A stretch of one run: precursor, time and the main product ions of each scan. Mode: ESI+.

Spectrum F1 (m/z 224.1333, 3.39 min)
strong (>30%): 93.0719 165.0582 224.1329
medium (5-30%): 58.0666 60.0822 79.0559 91.0561 119.0519 121.0674 200.9765
weak (<5%): 95.0511 105.0470 155.9776 177.9600

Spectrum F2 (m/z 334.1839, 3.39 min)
strong (>30%): 86.0982 130.0680 130.0890 158.0634 175.0903 221.0967
medium (5-30%): 74.0616 112.0780 132.0471 157.0794 159.0950 175.1115 203.0858 203.1070

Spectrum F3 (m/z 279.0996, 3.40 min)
strong (>30%): 149.0266 201.0507 219.0616 279.0990
medium (5-30%): 57.0713
weak (<5%): 84.0827 121.0313 173.0554

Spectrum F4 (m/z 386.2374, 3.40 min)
strong (>30%): 110.0737 386.2364
medium (5-30%): 83.0620 93.0467 95.0624 156.0803 340.2303
weak (<5%): 70.0667 84.0826 86.0980 112.0896

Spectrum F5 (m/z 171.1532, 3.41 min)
strong (>30%): 72.0460 89.0729 171.1528
medium (5-30%): 55.0558 79.0559 83.0873 89.9419 107.9525 111.0466 130.9692 148.9803
weak (<5%): 125.0627 150.0970

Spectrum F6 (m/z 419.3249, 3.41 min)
strong (>30%): 57.0713 71.0871 85.1030 149.0265
medium (5-30%): 70.0666 74.0616 84.0826 86.0983 102.0573 121.0318 127.1508 217.0850 288.1253
weak (<5%): 132.1046

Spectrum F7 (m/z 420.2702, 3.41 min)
strong (>30%): 71.0872 329.2410 420.2687
medium (5-30%): 57.0714 72.0904 83.0620 85.1031 86.0980 149.0268 150.0299 314.2294 374.2624 375.2451
weak (<5%): 331.2554

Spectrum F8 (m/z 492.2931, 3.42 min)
strong (>30%): 492.2926
medium (5-30%): 86.0983 368.2405 383.2512 386.2523 401.2619 446.2852 447.2702
weak (<5%): 72.0822 83.0622 84.0825 216.1534 329.3190 403.2800

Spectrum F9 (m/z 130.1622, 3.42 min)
strong (>30%): 88.1140 130.1619
medium (5-30%): 57.0713 74.0980 87.0060
weak (<5%): 74.0252 78.0004 84.0463 84.0826 86.0982 113.9663

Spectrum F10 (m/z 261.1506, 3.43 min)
strong (>30%): 84.0462 86.0982 132.1048
medium (5-30%): 130.0528 198.1163 244.1233 261.1503
weak (<5%): 86.0617 142.0530

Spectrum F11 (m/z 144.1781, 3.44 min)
strong (>30%): 144.1778
medium (5-30%): 57.0713 88.1140 98.0621 102.1299 121.9688
weak (<5%): 62.9305 70.0668 84.9613 88.0412 98.0985 100.0778 100.1143 116.9744

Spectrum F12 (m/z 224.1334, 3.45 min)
strong (>30%): 93.0719 165.0582 224.1329
medium (5-30%): 58.0666 60.0824 79.0559 91.0562 95.0513 119.0517 121.0675
weak (<5%): 105.0469 155.9783 200.9763

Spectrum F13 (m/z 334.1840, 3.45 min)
strong (>30%): 86.0983 158.0635 175.0904 221.0969
medium (5-30%): 72.0823 74.0616 130.0678 130.0892 132.0472 157.0795 159.0954 203.0858 203.1072 334.1833

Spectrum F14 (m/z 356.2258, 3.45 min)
strong (>30%): 110.0737 356.2252
medium (5-30%): 83.0622 93.0467 95.0625 156.0801 310.2183
weak (<5%): 112.0893

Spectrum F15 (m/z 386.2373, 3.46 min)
strong (>30%): 110.0737 386.2363
medium (5-30%): 83.0621 93.0467 95.0624 156.0802 340.2301
weak (<5%): 112.0895

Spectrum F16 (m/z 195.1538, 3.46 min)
strong (>30%): 70.0667 89.0618 178.1267 195.1533
medium (5-30%): 53.0400 55.0558 83.0873 126.0941 133.0890 138.0693 150.1307
weak (<5%): 98.0612 122.0634 146.0131

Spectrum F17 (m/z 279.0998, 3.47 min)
strong (>30%): 149.0266 219.0616 279.0992
medium (5-30%): 173.0548 201.0505
weak (<5%): 57.0713 86.0980

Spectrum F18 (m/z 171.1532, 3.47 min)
strong (>30%): 72.0459 89.0728 171.1528
medium (5-30%): 55.0556 83.0872 89.9418 107.9527 111.0464 130.9693 148.9803
weak (<5%): 79.0559 111.0829 125.0629 125.9640

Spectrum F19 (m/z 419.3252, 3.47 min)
strong (>30%): 57.0714 71.0870 85.1030 149.0266
medium (5-30%): 70.0667 72.0824 74.0614 86.0982 102.0573 127.1514 217.0862
weak (<5%): 53.0038 189.0914 270.1131

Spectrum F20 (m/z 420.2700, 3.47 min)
strong (>30%): 57.0714 71.0870 85.1029 149.0266 329.2399 420.2686
medium (5-30%): 70.0666 72.0901 83.0620 127.1512 167.1105 314.2297 374.2630 375.2502

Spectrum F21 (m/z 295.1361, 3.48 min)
strong (>30%): 84.0462 120.0834 136.0648 136.0787 166.0898
medium (5-30%): 86.0982 91.0561 130.0526 131.0523 134.0840 162.0445 186.0954 232.1009 295.1345

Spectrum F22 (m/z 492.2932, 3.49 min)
strong (>30%): 492.2917
medium (5-30%): 83.0620 365.2426 368.2413 401.2629 446.2843 447.2677
weak (<5%): 56.0508 72.0823 86.0982 102.0573 340.2446 383.2518 386.2519

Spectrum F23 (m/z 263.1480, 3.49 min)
strong (>30%): 86.0983
medium (5-30%): 70.0667 150.0616 263.1462
weak (<5%): 84.0828

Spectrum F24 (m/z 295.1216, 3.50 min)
strong (>30%): 84.0462 120.0834 136.0648 166.0900
medium (5-30%): 103.0563 131.0522 134.0841 136.0786 162.0445 186.0951
weak (<5%): 86.0983 130.0528 232.1016 278.1089

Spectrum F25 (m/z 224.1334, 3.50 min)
strong (>30%): 93.0719 165.0581 224.1328
medium (5-30%): 58.0666 60.0822 79.0560 91.0562 95.0511 119.0517 121.0674 200.9769
weak (<5%): 103.0564 105.0472

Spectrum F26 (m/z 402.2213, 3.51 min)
strong (>30%): 145.0527 202.1115 402.2208
medium (5-30%): 67.0558 70.0665 81.0716 84.0462 84.0826 86.0982 99.0461 101.0254 102.0936 110.0736 123.1195

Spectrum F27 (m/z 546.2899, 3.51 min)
strong (>30%): 72.0822 86.0983 300.1622
medium (5-30%): 70.0666 84.0461 102.0573 141.0686 148.0634 159.0799 185.1688 187.0747 247.1337 371.2385 399.2313

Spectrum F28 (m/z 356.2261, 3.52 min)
strong (>30%): 110.0737 356.2251
medium (5-30%): 83.0620 93.0468 95.0624 156.0800 310.2189
weak (<5%): 112.0894

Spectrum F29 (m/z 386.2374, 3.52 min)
strong (>30%): 110.0737 386.2365
medium (5-30%): 70.0667 72.0823 83.0623 86.0982 95.0625 138.0950 156.0804 163.0915 181.1007 340.2303
weak (<5%): 118.9939 171.1814

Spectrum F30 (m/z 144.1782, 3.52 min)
strong (>30%): 144.1779
medium (5-30%): 57.0714 81.0717 84.9616 88.1141 98.0623 102.1301 116.9745 121.9687
weak (<5%): 55.0555 62.9305 70.0668 88.0411 100.0780

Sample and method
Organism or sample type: Mus musculus
Mass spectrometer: Q Exactive
Data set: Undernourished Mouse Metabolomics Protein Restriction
